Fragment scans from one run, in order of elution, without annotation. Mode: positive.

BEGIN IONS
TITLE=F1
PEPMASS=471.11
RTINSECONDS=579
471.10 100
471.33 29
172.11 29
419.23 9
423.19 9
286.03 8
429.95 8
341.86 8
395.37 8
116.05 8
309.23 8
128.14 7
397.86 7
469.43 7
426.83 7
446.85 7
97.45 7
173.12 7
425.92 7
467.79 7
405.84 7
431.14 7
END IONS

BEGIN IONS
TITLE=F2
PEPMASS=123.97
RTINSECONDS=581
122.10 100
121.97 32
107.07 29
106.08 25
END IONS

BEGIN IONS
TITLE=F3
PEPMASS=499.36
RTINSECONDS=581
499.36 100
249.11 49
368.90 48
468.82 46
333.95 45
497.82 44
412.83 43
459.91 42
274.41 41
334.87 41
354.86 38
457.13 36
451.89 34
434.84 31
218.93 30
226.96 30
417.35 30
372.83 29
406.06 29
496.45 29
496.83 27
300.89 26
END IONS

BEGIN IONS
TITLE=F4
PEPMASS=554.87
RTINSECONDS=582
551.63 100
400.82 85
463.15 82
520.81 77
554.88 76
490.77 70
408.92 68
514.34 68
407.85 67
409.29 67
222.91 65
429.83 62
396.82 58
418.88 53
157.21 52
398.89 52
214.91 47
480.78 47
460.81 45
490.85 45
416.86 44
442.84 44
END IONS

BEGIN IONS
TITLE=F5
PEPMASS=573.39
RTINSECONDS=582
573.45 100
522.88 72
390.24 70
528.82 67
308.30 61
489.52 61
128.96 55
437.32 54
537.98 52
573.41 52
226.95 50
401.99 50
571.41 50
556.80 48
565.39 48
302.86 46
342.89 46
434.85 44
195.69 43
540.49 43
306.86 41
571.32 40
END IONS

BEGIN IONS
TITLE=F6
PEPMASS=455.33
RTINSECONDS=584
455.35 100
246.09 56
452.80 42
317.18 38
330.40 38
126.13 35
390.85 34
306.17 34
393.14 33
452.30 33
453.19 33
406.90 31
374.89 30
405.08 30
427.77 30
215.13 28
435.72 28
375.26 26
242.93 26
319.90 25
322.87 25
422.28 25
END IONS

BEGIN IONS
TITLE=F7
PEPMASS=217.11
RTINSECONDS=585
217.10 100
187.45 57
212.15 54
174.26 53
184.09 49
200.93 46
143.10 41
190.03 39
181.34 14
210.03 7
END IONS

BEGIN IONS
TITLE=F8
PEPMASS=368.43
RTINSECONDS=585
368.43 100
323.27 26
330.89 25
145.18 25
289.86 24
366.13 23
251.90 23
366.26 22
285.86 22
324.34 21
352.84 19
225.09 19
298.91 18
363.84 18
301.03 16
359.79 16
199.12 15
304.89 14
321.87 12
350.90 12
341.24 11
210.10 9
END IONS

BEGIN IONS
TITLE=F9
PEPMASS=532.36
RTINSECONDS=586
532.36 100
530.37 20
532.42 19
133.09 16
532.56 13
95.12 13
517.84 13
511.81 12
328.23 12
382.35 12
392.54 12
463.82 12
529.37 12
484.82 11
186.62 11
497.32 11
387.37 11
487.10 11
204.37 10
530.86 10
240.92 9
528.84 9
END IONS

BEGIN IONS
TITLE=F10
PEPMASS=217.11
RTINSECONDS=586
217.10 100
147.92 62
208.15 62
156.89 54
211.08 45
200.93 44
184.03 43
166.38 42
197.92 34
172.08 18
174.14 16
END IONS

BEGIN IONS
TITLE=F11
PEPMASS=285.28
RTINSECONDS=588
285.28 100
262.92 47
216.93 37
260.92 37
229.22 34
103.08 33
189.99 32
135.12 30
184.20 30
240.11 30
261.93 28
270.11 28
125.21 28
206.89 28
160.14 26
247.25 26
268.27 24
241.35 24
285.32 24
283.24 23
283.15 22
246.94 20
END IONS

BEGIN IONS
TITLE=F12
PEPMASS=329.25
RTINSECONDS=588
329.24 100
260.91 89
298.40 85
135.01 83
295.09 83
327.07 83
166.17 77
277.08 77
301.16 75
275.26 74
300.14 74
267.15 70
329.20 70
255.29 66
327.34 66
278.94 64
294.86 53
204.38 49
268.57 47
313.28 45
172.28 43
252.09 32
END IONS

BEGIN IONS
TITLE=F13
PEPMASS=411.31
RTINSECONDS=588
341.24 100
371.18 65
359.24 59
411.31 56
323.22 52
324.23 50
340.72 44
323.26 42
138.99 39
291.07 39
387.15 38
342.24 37
140.13 36
370.26 35
341.31 34
377.27 34
178.00 32
271.15 31
279.13 30
304.85 29
363.24 29
300.89 28
END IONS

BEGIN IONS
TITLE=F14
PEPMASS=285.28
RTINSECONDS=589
285.28 100
117.83 29
248.25 27
260.92 27
153.13 25
172.21 25
209.19 24
145.12 24
193.14 23
285.33 22
187.17 22
219.03 21
205.19 20
215.20 20
255.12 20
276.21 20
101.62 19
159.14 19
145.99 18
263.89 18
222.90 18
233.89 18
END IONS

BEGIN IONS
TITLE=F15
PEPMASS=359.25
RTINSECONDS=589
288.92 100
357.15 95
359.23 76
299.05 69
317.20 65
306.11 64
339.88 60
286.29 55
356.99 52
341.32 50
158.96 49
293.32 49
304.16 45
341.22 44
357.29 44
175.97 42
170.11 40
359.16 38
220.93 37
299.85 33
357.19 33
316.94 31
END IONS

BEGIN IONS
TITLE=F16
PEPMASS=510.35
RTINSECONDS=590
510.35 100
415.36 27
509.99 27
508.82 25
510.49 25
369.26 24
289.10 24
507.83 23
510.61 23
460.86 23
484.81 23
471.20 22
411.82 21
273.26 20
367.83 19
510.39 19
291.90 19
323.18 18
464.85 17
302.80 16
477.79 16
447.18 15
END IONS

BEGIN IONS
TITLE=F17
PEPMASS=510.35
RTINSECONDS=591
510.35 100
507.31 16
323.23 13
510.41 12
288.93 12
474.30 12
510.05 12
244.89 12
144.08 11
359.81 11
334.55 11
225.94 11
329.24 10
478.91 10
377.94 10
395.23 10
418.87 10
466.86 9
508.58 9
381.87 9
306.88 9
420.82 9
END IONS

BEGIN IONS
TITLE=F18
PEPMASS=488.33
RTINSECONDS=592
488.33 100
376.89 35
455.92 29
485.75 27
488.39 27
347.98 26
446.41 26
313.25 25
325.78 25
439.84 25
442.19 24
399.81 23
199.13 22
208.34 22
285.28 22
220.93 22
342.05 22
478.41 22
485.34 22
488.28 22
348.51 21
303.16 20
END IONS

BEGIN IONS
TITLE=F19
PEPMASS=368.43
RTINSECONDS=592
368.43 100
198.14 66
131.11 50
336.27 49
323.23 44
123.05 43
190.46 43
301.20 43
194.63 42
313.25 42
329.24 42
330.07 42
334.40 41
341.24 40
132.98 38
320.87 38
359.25 38
368.28 37
290.12 36
322.27 36
325.24 35
368.23 34
END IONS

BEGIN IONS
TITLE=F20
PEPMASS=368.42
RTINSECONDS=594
368.43 100
323.22 59
345.27 43
333.06 42
322.26 34
325.33 34
234.91 31
256.91 31
261.03 31
239.81 29
324.89 29
218.90 28
302.87 27
316.07 27
341.26 27
336.32 25
359.25 25
301.21 24
285.27 23
333.25 23
284.30 22
210.87 21
END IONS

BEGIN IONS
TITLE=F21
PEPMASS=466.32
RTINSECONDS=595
466.32 100
331.54 76
329.24 72
172.12 70
168.11 66
466.06 62
265.96 61
464.14 59
338.03 58
425.25 58
400.81 56
454.42 56
160.97 54
383.17 51
349.91 49
360.85 49
392.82 46
383.27 45
400.23 44
450.86 44
203.08 42
424.18 42
END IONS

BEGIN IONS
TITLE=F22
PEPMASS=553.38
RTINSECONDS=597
551.33 100
553.38 92
550.64 80
506.82 69
477.83 63
516.86 60
294.94 54
315.85 50
462.86 50
542.28 50
409.75 48
430.79 48
514.96 48
310.34 46
551.34 46
430.59 43
158.97 42
504.80 42
551.64 42
478.84 40
344.84 38
436.86 36
END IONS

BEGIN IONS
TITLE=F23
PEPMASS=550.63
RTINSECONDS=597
550.63 100
436.80 44
239.59 43
234.89 40
417.25 40
386.54 38
493.82 37
174.57 36
298.35 36
377.34 34
548.62 33
372.94 32
389.87 31
445.15 31
530.18 31
484.05 30
550.34 28
526.44 26
455.31 25
462.80 21
547.85 21
502.15 20
END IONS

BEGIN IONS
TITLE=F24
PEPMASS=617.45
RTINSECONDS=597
617.43 100
615.94 61
290.15 52
279.90 46
573.11 46
584.37 46
614.49 46
439.80 44
486.80 44
539.78 43
175.66 42
298.88 39
579.48 39
617.79 38
571.76 37
609.92 36
505.86 34
294.87 30
423.80 28
614.35 28
311.28 26
353.86 26
END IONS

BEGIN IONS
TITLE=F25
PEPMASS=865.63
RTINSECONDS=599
865.62 100
219.11 30
661.37 27
634.68 27
863.58 26
574.76 25
509.12 25
659.03 25
364.93 24
607.70 24
608.22 23
731.71 23
803.18 23
720.19 22
715.66 21
784.61 21
582.82 21
789.84 20
806.65 20
842.77 20
600.36 19
654.73 19
END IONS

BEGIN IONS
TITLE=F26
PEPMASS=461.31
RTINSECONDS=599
461.31 100
140.99 61
101.64 57
433.18 53
440.23 51
327.93 47
352.93 47
391.15 46
459.20 45
288.92 44
397.17 41
458.17 41
415.91 40
374.86 39
398.18 39
445.28 39
424.82 38
205.98 37
374.82 37
442.15 37
346.84 33
279.11 32
END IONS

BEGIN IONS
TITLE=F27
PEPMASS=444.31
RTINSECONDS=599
444.31 100
359.25 43
425.38 39
238.91 37
140.96 36
402.80 35
441.35 35
382.83 33
418.86 33
441.28 33
441.32 32
262.86 28
341.23 28
323.23 25
330.90 25
333.10 25
401.18 25
322.86 24
364.25 24
442.32 24
310.13 23
430.28 23
END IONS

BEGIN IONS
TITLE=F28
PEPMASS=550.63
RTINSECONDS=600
550.63 100
548.85 64
320.27 46
527.99 37
366.76 35
307.89 33
506.82 33
486.85 31
315.17 30
300.35 30
462.28 29
252.87 28
548.34 28
550.39 27
158.33 26
488.80 26
288.93 26
394.85 26
248.13 25
438.78 25
462.02 25
475.20 24
END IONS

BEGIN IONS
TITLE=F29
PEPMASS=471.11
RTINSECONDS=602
471.10 100
467.82 68
471.35 68
282.90 62
136.72 61
332.87 61
439.31 58
322.31 56
382.83 53
468.80 53
220.94 51
116.05 49
430.21 49
258.78 48
172.12 44
198.96 44
430.40 44
434.78 44
173.12 43
376.88 43
392.89 43
202.90 40
END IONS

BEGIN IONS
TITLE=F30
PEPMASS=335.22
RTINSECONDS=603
308.93 100
335.23 97
266.19 90
312.28 84
134.10 77
119.89 71
202.99 71
256.84 71
124.00 68
330.63 65
232.92 63
241.94 60
245.90 60
333.35 60
267.20 58
161.95 53
332.32 47
333.67 39
291.90 32
315.36 32
332.78 26
315.16 18
END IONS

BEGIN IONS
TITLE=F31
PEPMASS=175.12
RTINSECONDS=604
175.13 100
141.93 57
149.01 54
131.07 47
175.07 46
159.09 45
132.09 40
107.96 34
160.09 33
121.09 29
140.05 28
158.95 18
END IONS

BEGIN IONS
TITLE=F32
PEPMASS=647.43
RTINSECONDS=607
647.44 100
420.86 33
459.75 32
555.80 32
172.11 31
520.79 30
478.68 28
599.14 25
647.74 25
255.56 24
526.80 24
406.95 24
491.81 24
569.73 24
645.44 23
553.21 22
540.79 22
562.86 20
596.47 20
565.44 19
603.80 19
466.85 18
END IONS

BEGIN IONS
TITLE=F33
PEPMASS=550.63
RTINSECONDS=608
550.62 100
139.12 32
287.12 32
322.88 32
528.80 29
547.85 27
330.93 26
513.25 26
243.92 25
423.83 25
474.31 25
547.37 25
242.93 25
548.39 25
518.33 24
434.88 24
392.25 23
431.57 22
305.83 21
365.04 21
393.32 20
420.82 20
END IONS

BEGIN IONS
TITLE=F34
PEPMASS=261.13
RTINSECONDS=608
261.13 100
219.14 37
220.95 30
173.09 22
199.08 21
222.91 21
259.22 20
194.94 17
124.96 16
116.82 11
END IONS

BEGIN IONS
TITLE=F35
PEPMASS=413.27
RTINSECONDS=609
413.27 100
301.14 22
372.17 10
410.19 9
397.42 9
364.81 8
385.90 8
300.88 8
302.90 8
250.14 8
303.16 8
388.84 8
352.84 7
228.95 7
371.22 7
411.28 7
411.74 7
275.96 7
226.96 6
323.23 6
411.32 6
232.92 6
END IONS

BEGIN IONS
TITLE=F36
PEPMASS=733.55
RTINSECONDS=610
733.54 100
486.76 11
329.25 10
448.45 9
536.79 9
129.51 9
631.24 8
169.04 8
601.73 8
617.79 8
512.76 8
581.73 8
619.75 8
404.89 7
721.54 7
522.78 7
183.04 7
665.49 7
226.95 7
637.35 7
640.68 7
679.45 7
END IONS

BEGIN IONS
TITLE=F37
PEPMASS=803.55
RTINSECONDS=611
413.26 100
414.27 45
116.06 24
714.19 24
736.41 24
448.81 23
590.72 22
765.63 21
800.49 21
301.14 19
728.22 19
265.97 19
488.80 19
646.74 18
755.79 18
803.36 18
702.72 17
699.18 17
413.33 16
662.67 16
623.78 16
303.15 15
END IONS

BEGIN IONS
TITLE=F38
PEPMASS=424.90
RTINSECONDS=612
308.91 100
240.93 94
200.89 82
412.84 80
288.93 76
220.93 74
394.61 65
217.02 62
289.92 62
423.28 62
420.85 61
323.15 58
318.38 55
380.86 55
425.28 55
281.05 52
423.18 52
392.78 50
222.92 47
359.21 45
288.87 44
360.84 44
END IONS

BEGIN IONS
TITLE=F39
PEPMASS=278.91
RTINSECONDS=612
278.90 100
215.14 47
230.96 40
196.94 37
254.07 35
194.45 34
196.90 34
200.93 34
236.06 34
246.00 33
277.17 33
239.15 32
206.19 31
277.07 31
128.95 30
174.90 30
195.91 30
234.93 29
277.13 28
202.94 26
204.98 26
279.15 26
END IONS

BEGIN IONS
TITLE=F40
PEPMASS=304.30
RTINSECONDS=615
304.30 100
213.61 18
122.52 16
254.14 15
243.13 15
282.06 14
302.21 12
304.34 12
181.01 12
250.48 11
220.93 10
245.11 10
302.73 10
226.95 9
212.24 8
291.40 8
302.57 5
220.12 4
END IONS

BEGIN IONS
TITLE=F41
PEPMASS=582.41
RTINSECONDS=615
582.40 100
262.90 40
500.21 36
525.27 35
563.22 34
476.83 33
376.90 31
514.89 31
283.27 31
534.85 31
226.96 30
348.89 30
301.88 28
516.79 28
541.41 28
402.84 27
238.98 26
240.92 26
398.88 26
446.09 26
470.84 26
580.37 26
END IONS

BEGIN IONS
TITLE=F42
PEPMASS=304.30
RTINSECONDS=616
304.30 100
212.24 63
191.04 38
196.07 35
287.10 32
304.39 32
104.06 26
300.68 22
291.07 7
144.39 4
END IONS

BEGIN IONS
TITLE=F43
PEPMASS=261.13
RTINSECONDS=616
261.13 100
226.62 32
233.15 29
229.11 26
183.01 25
252.95 25
134.10 23
217.65 23
259.20 23
165.96 22
226.16 22
199.19 21
216.87 18
195.81 17
232.91 16
165.06 15
218.48 13
261.34 4
END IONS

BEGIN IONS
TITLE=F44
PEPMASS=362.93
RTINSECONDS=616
226.95 100
342.86 58
158.97 55
160.99 50
300.89 45
191.04 44
361.36 43
361.22 38
360.33 37
264.89 36
345.19 35
218.93 32
252.88 32
363.26 32
274.94 30
362.73 27
245.12 26
276.87 24
341.24 23
301.92 21
321.36 17
361.17 13
END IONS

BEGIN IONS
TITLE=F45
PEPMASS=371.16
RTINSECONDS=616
371.16 100
268.27 34
360.24 32
256.84 30
303.21 30
257.98 27
369.43 27
198.81 26
216.91 25
305.93 24
329.23 24
269.10 23
322.86 23
202.19 23
369.26 23
323.13 21
301.91 21
371.31 21
371.37 21
222.90 20
368.42 11
268.40 5
END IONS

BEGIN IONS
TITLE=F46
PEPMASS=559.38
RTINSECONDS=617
559.39 100
498.80 33
218.94 30
398.87 29
312.91 28
511.82 28
559.10 28
223.91 27
330.88 25
559.18 23
488.38 22
288.92 21
352.89 21
473.34 21
402.85 21
434.79 20
520.97 20
559.14 20
358.15 19
557.29 19
420.80 19
430.90 18
END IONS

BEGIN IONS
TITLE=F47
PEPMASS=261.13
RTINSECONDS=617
261.13 100
259.19 34
217.15 29
226.18 28
228.19 25
148.97 22
199.13 21
212.00 20
179.42 20
243.18 19
256.22 18
131.01 17
210.97 17
259.15 17
109.97 16
129.99 16
220.18 16
129.09 14
259.11 12
219.80 11
215.93 9
END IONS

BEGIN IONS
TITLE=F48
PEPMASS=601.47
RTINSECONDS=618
601.47 100
598.92 21
334.09 18
558.30 17
394.85 17
240.91 15
508.56 14
500.74 14
599.49 14
557.40 13
305.07 13
599.39 13
255.15 12
535.82 12
315.09 12
319.87 12
562.76 12
552.73 11
332.83 11
466.80 11
491.83 11
490.76 10
END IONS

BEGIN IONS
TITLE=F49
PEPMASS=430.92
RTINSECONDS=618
226.95 100
429.32 33
368.88 29
386.94 28
409.79 26
164.99 26
184.89 26
188.13 24
362.92 24
382.84 24
393.28 23
226.99 22
405.05 22
300.89 22
429.24 22
348.27 21
228.95 21
294.94 19
336.87 19
390.24 19
311.30 18
202.37 17
END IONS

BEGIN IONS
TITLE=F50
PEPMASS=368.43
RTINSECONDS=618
368.43 100
207.04 30
231.94 27
304.90 25
368.47 24
301.88 23
359.25 23
366.30 21
252.87 19
333.29 19
349.31 19
268.27 18
368.46 17
341.23 16
366.27 16
244.88 15
329.24 15
302.89 12
365.31 7
END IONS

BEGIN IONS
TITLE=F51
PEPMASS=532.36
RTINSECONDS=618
532.36 100
529.37 61
331.41 48
289.97 40
360.85 39
226.96 38
135.11 37
363.84 36
335.80 35
529.41 33
530.86 30
358.73 29
491.11 29
365.16 28
466.33 28
521.79 27
445.83 27
529.20 27
403.83 24
415.90 23
483.90 23
467.84 23
END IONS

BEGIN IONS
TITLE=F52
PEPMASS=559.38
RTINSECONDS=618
559.38 100
288.92 94
537.06 66
468.86 49
444.88 47
559.44 46
557.36 45
229.43 43
226.95 41
534.73 41
242.92 40
376.89 40
514.84 40
383.84 38
384.89 38
483.88 37
493.81 36
219.03 35
424.90 35
468.82 35
523.34 35
443.04 34
END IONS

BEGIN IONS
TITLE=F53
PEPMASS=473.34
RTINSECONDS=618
471.10 100
471.32 50
473.10 41
473.34 40
310.19 35
173.12 33
172.11 30
385.21 29
230.41 29
284.90 29
398.82 28
200.92 27
314.84 27
441.27 27
423.17 25
349.17 24
349.82 23
413.27 23
286.04 22
405.25 22
471.25 22
456.98 21
END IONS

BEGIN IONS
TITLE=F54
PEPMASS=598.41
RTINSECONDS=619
352.83 100
598.39 100
381.83 91
598.40 84
485.83 83
300.88 79
518.80 79
312.33 71
596.50 69
400.03 67
148.97 66
376.90 62
323.21 60
380.80 57
270.98 55
402.84 55
528.85 55
595.40 55
596.60 55
416.81 53
534.80 53
461.87 52
END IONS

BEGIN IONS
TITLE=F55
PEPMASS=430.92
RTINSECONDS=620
226.95 100
158.97 64
191.16 56
430.76 52
296.29 47
369.15 42
123.00 41
260.89 37
368.86 35
278.90 32
429.28 32
329.19 31
431.30 31
320.86 30
429.31 30
269.33 29
322.87 29
184.89 28
300.89 28
324.24 26
431.16 25
372.17 25
END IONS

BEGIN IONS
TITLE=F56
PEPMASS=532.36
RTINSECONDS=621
532.35 100
530.37 66
240.91 38
474.80 37
529.36 36
473.38 34
529.40 32
226.95 31
463.84 31
530.29 31
508.68 29
468.80 28
450.84 27
489.21 27
388.85 25
402.73 25
242.11 23
335.25 23
259.95 22
485.88 22
418.85 21
470.83 21
END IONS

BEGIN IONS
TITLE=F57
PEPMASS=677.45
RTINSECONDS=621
677.47 100
675.45 81
413.28 47
589.74 45
381.30 42
478.79 41
474.94 40
354.38 39
646.42 38
552.77 36
586.01 35
320.87 34
474.79 32
562.19 32
226.95 31
521.88 31
674.41 31
520.78 29
550.83 29
468.82 28
494.79 28
569.32 27
END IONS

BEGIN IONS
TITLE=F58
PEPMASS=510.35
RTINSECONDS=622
435.52 100
483.77 100
372.97 88
433.89 88
503.81 88
443.31 86
468.82 84
507.35 84
474.14 82
397.88 80
464.83 80
437.18 78
467.13 78
311.17 76
378.35 76
507.44 76
197.98 75
510.34 75
468.35 71
162.16 69
435.33 69
444.87 69
END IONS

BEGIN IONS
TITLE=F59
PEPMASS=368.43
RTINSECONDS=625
368.42 100
339.19 40
285.18 35
283.28 34
254.88 32
256.88 30
320.03 30
302.88 29
340.91 28
301.20 26
344.37 25
283.11 23
366.23 23
136.85 22
166.12 22
229.99 21
330.21 21
329.05 20
366.41 18
304.91 17
353.40 17
236.71 16
END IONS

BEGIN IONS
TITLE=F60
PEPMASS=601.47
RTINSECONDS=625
601.47 100
598.89 30
535.12 27
598.36 21
598.49 21
226.95 20
128.16 20
384.88 20
500.31 20
601.52 19
175.10 18
300.88 18
536.84 18
599.91 18
601.38 18
460.82 18
491.81 18
598.41 18
265.18 17
518.82 17
452.82 16
418.94 16
END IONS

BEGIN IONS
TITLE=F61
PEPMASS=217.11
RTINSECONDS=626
217.10 100
215.27 27
196.82 23
215.16 22
178.50 22
144.11 20
199.14 20
215.12 20
200.92 19
106.26 18
217.14 18
196.29 3
END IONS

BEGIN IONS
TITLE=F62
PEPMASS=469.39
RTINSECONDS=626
469.39 100
469.33 23
467.78 22
444.51 18
466.82 17
391.27 16
434.22 16
458.63 15
116.05 15
307.06 15
374.82 15
384.84 14
469.24 14
429.37 13
286.04 12
338.10 12
220.04 11
286.07 11
266.97 11
322.87 11
469.08 11
265.96 11
END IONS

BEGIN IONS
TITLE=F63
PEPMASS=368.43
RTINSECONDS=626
368.43 100
190.04 50
267.11 39
321.12 37
324.93 36
252.87 32
320.87 32
301.88 31
301.21 31
368.18 31
184.94 30
246.33 29
133.86 28
220.94 28
366.29 28
302.89 26
313.06 24
273.18 21
267.16 20
280.89 20
200.46 20
203.13 20
END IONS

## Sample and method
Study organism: Montastraea annularis
Acquired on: maXis
Sample: method: maXis
Title: M annularis microbial community isolates
